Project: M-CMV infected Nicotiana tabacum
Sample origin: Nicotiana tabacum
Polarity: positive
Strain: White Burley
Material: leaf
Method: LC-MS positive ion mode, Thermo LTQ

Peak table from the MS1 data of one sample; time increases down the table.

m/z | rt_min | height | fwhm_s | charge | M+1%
249.2 | 5.03 | 1.2e4 | 5 | - | -
956.7 | 5.03 | 1.1e4 | 2 | - | -
790.7 | 5.03 | 1.0e4 | 3 | - | -
338.3 | 5.04 | 4.1e4 | 5 | - | -
251.3 | 5.04 | 3.6e4 | 2 | 1 | 24
734.6 | 5.04 | 1.3e4 | 5 | - | -
841.8 | 5.04 | 1.1e4 | 2 | - | -
689.6 | 5.04 | 1.1e4 | 6 | - | -
335.4 | 5.05 | 3.5e4 | 2 | - | -
285.4 | 5.05 | 3.2e4 | 2 | - | -
240.2 | 5.05 | 3.2e4 | 2 | - | -
310.6 | 5.05 | 3.1e4 | 2 | - | -
396.5 | 5.05 | 2.4e4 | 3 | 1 | 35
440.6 | 5.05 | 2.3e4 | 3 | - | -
462.5 | 5.05 | 2.2e4 | 2 | - | -
298.5 | 5.05 | 2.1e4 | 2 | - | -
881.4 | 5.05 | 2.0e4 | 4 | 1 | 78
241.2 | 5.05 | 1.7e4 | 6 | - | -
997.3 | 5.05 | 1.3e4 | 2 | - | -
262.3 | 5.05 | 1.2e4 | 3 | - | -
610.4 | 5.05 | 1.2e4 | 5 | - | -
759.3 | 5.05 | 1.2e4 | 3 | 1 | 76
848.3 | 5.05 | 1.0e4 | 6 | - | -
360.3 | 5.05 | 3.8e4 | 3 | - | -
313.2 | 5.05 | 2.5e4 | 4 | - | -
815.7 | 5.05 | 2.4e4 | 4 | - | -
793.7 | 5.05 | 2.3e4 | 2 | 1 | 65
365.4 | 5.05 | 2.1e4 | 5 | - | -
814.6 | 5.05 | 1.8e4 | 3 | - | -
812.6 | 5.05 | 1.5e4 | 4 | - | -
366.3 | 5.05 | 1.3e4 | 6 | - | -
308.4 | 5.05 | 1.0e4 | 15 | - | -
437.5 | 5.06 | 2.6e4 | 2 | - | -
643.6 | 5.06 | 2.5e4 | 3 | - | -
638.3 | 5.06 | 2.1e4 | 2 | - | -
350.4 | 5.06 | 1.0e4 | 4 | - | -
257.2 | 5.07 | 3.6e4 | 2 | - | -
400.6 | 5.07 | 2.4e4 | 2 | - | -
300.4 | 5.07 | 1.8e4 | 9 | - | -
433.3 | 5.07 | 1.3e4 | 3 | - | -
